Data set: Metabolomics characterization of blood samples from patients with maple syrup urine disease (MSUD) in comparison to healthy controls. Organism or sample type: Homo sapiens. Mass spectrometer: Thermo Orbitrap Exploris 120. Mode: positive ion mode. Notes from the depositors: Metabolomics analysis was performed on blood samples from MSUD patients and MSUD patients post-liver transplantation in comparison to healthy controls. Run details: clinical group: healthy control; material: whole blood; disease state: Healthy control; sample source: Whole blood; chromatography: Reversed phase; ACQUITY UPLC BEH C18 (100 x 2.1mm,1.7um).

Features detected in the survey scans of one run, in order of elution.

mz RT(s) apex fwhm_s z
598.837 28 2.6e5 1 -
464.859 28 2.5e5 2 -
376.807 28 2.2e5 1 -
374.973 28 2.0e5 1 -
430.818 28 1.9e5 1 -
723.734 28 1.6e5 1 -
765.714 28 1.6e5 1 -
336.143 28 1.5e5 2 -
378.900 28 7.6e5 2 -
294.843 28 5.3e5 2 -
348.827 28 4.8e5 1 -
364.800 28 3.7e5 1 -
169.095 28 3.6e5 4 -
688.742 28 3.4e5 2 -
756.727 28 3.2e5 1 -
442.192 28 2.9e5 5 -
830.657 28 2.7e5 1 -
726.702 28 2.2e5 1 -
166.951 28 1.6e5 4 -
210.882 28 1.6e5 1 -
502.752 28 1.4e6 1 -
486.778 28 1.4e6 1 -
568.742 28 1.1e6 1 -
552.768 28 1.1e6 1 -
516.728 28 1.1e6 1 -
570.739 28 8.8e5 1 -
584.716 28 8.5e5 1 -
636.730 28 7.7e5 1 -
536.794 28 7.4e5 1 -
470.804 28 7.3e5 1 -
620.756 28 7.2e5 1 -
554.766 28 6.9e5 1 -
518.726 28 6.9e5 1 -
704.717 28 6.2e5 1 -
638.727 28 6.1e5 1 -
654.701 28 5.9e5 1 -
448.741 28 4.9e5 1 -
670.677 28 3.0e5 1 -
436.763 28 2.9e5 1 -
538.792 28 2.6e5 1 -
488.776 28 2.5e5 1 -
764.669 28 2.4e5 1 -
213.207 28 2.4e5 1 -
126.921 28 1.8e5 3 -
434.765 29 1.2e6 1 -
402.817 29 1.1e6 1 -
384.845 29 1.0e6 1 -
332.832 29 9.7e5 2 -
348.806 29 9.4e5 2 -
558.714 29 7.7e5 1 -
223.025 29 6.6e5 2 -
644.672 29 6.2e5 1 -
576.685 29 6.1e5 1 -
712.660 29 6.0e5 1 -
702.631 29 5.7e5 1 -
350.803 29 5.4e5 2 -
452.833 29 5.4e5 1 -
334.829 29 5.2e5 2 -
626.701 29 5.1e5 1 -
574.687 29 5.1e5 1 -
696.685 29 4.6e5 1 -
386.843 29 4.4e5 1 -
214.850 29 4.3e5 3 -
642.675 29 4.2e5 1 -
504.750 29 4.1e5 1 -
694.687 29 3.8e5 1 -
420.789 29 3.3e5 1 -
610.728 29 3.2e5 1 -
364.780 29 3.1e5 2 -
368.871 29 2.9e5 2 -
177.061 29 2.1e5 3 -
424.736 29 1.4e6 2 -
422.738 29 1.4e6 1 -
390.791 29 1.3e6 2 -
171.053 29 1.3e6 3 -
392.788 29 9.4e5 2 -
458.778 29 9.1e5 1 -
234.894 29 8.9e5 2 -
508.697 29 7.9e5 2 -
460.776 29 7.8e5 1 -
560.711 29 7.3e5 2 -
544.737 29 6.7e5 1 -
506.699 29 6.6e5 1 -
542.740 29 6.5e5 1 -
196.857 29 6.3e5 2 -
322.803 29 6.2e5 2 -
316.858 29 6.1e5 2 -
566.656 29 5.8e5 1 -
284.814 29 5.5e5 2 -
634.643 29 5.2e5 1 -
324.800 29 5.2e5 2 -
185.069 29 5.0e5 4 -
618.670 29 5.0e5 1 -
496.671 29 4.8e5 1 -
155.079 29 4.6e5 3 -
686.657 29 4.6e5 1 -
548.685 29 4.5e5 2 -
718.605 29 4.4e5 1 -
700.633 29 4.3e5 1 -
564.658 29 4.1e5 1 -
376.814 29 4.0e5 2 -
216.923 29 3.9e5 2 -
612.721 29 3.9e5 2 -
786.593 29 3.7e5 1 -
440.709 29 3.5e5 1 -
552.680 29 3.4e5 1 -
744.612 29 3.3e5 1 -
716.607 29 3.2e5 1 -
252.866 29 3.2e5 2 -
632.646 29 3.1e5 1 -
754.643 29 2.8e5 1 -
734.581 29 2.8e5 1 -
684.659 29 2.7e5 1 -
568.653 29 2.7e5 1 -
750.561 29 2.6e5 1 -
802.567 29 2.6e5 1 -
720.603 29 2.6e5 1 -
318.855 29 2.3e5 1 -
338.798 29 2.1e5 1 -
354.772 29 2.1e5 1 -
366.777 29 1.9e5 1 -
86.909 29 1.4e5 4 -
272.787 29 1.4e6 2 -
482.694 29 1.1e6 2 -
466.720 29 1.1e6 2 -
240.839 29 1.0e6 2 -
295.103 29 1.0e6 1 -
194.033 29 9.9e5 2 -
464.723 29 9.9e5 2 -
480.697 29 9.2e5 2 -
396.736 29 8.5e5 2 -
216.015 29 8.1e5 2 -
550.682 29 7.6e5 1 -
231.989 29 7.3e5 2 -
338.777 29 6.9e5 2 -
340.774 29 6.5e5 2 -
412.710 29 6.1e5 1 -
498.668 29 6.0e5 1 -
484.692 29 5.8e5 2 -
534.709 29 5.8e5 1 -
199.084 29 5.4e5 2 -
450.747 29 5.2e5 1 -
468.718 29 5.1e5 1 -
448.749 29 4.9e5 1 -
205.155 29 4.8e5 2 -
400.730 29 4.5e5 1 -
692.602 29 4.5e5 1 -
500.666 29 4.5e5 1 -
374.817 29 4.4e5 2 -
416.704 29 4.4e5 1 -
540.653 29 4.3e5 1 -
245.234 29 4.3e5 1 -
556.627 29 4.3e5 1 -
708.577 29 3.8e5 1 -
624.614 29 3.7e5 1 -
616.672 29 3.5e5 1 -
608.641 29 3.5e5 1 -
308.826 29 3.5e5 2 -
626.612 29 3.4e5 1 -
676.626 29 3.3e5 1 -
356.749 29 3.1e5 1 -
168.042 29 3.1e5 1 -
542.651 29 3.0e5 1 -
766.534 29 3.0e5 1 -
227.223 29 3.0e5 1 -
532.711 29 2.9e5 1 -
354.751 29 2.9e5 1 -
490.636 29 2.9e5 1 -
694.599 29 2.8e5 1 -
640.589 29 2.6e5 1 -
710.574 29 2.5e5 1 -
444.802 29 2.5e5 1 -
538.656 29 2.5e5 1 -
610.638 29 2.4e5 1 -
536.706 29 2.3e5 1 -
98.920 29 2.2e5 3 -
213.075 29 2.1e5 1 -
486.642 29 2.1e5 1 -
287.926 29 2.1e5 1 -
682.574 29 2.0e5 1 -
180.883 29 2.0e5 2 -
279.129 29 1.1e6 1 -
398.733 29 9.5e5 2 -
222.029 29 8.6e5 2 -
181.962 29 7.9e5 2 -
414.707 29 7.7e5 2 -
330.746 29 7.7e5 2 -
382.759 29 6.0e5 2 -
152.068 29 5.4e5 1 -
474.663 29 5.1e5 1 -
178.059 29 4.9e5 2 -
470.668 29 4.2e5 1 -
151.951 29 3.9e5 2 -
183.110 29 3.9e5 1 -
488.639 29 3.7e5 1 -
306.829 29 3.7e5 2 -
238.078 29 3.7e5 1 -
524.680 29 3.1e5 1 -
224.865 29 2.8e5 2 -
384.756 29 2.5e5 1 -
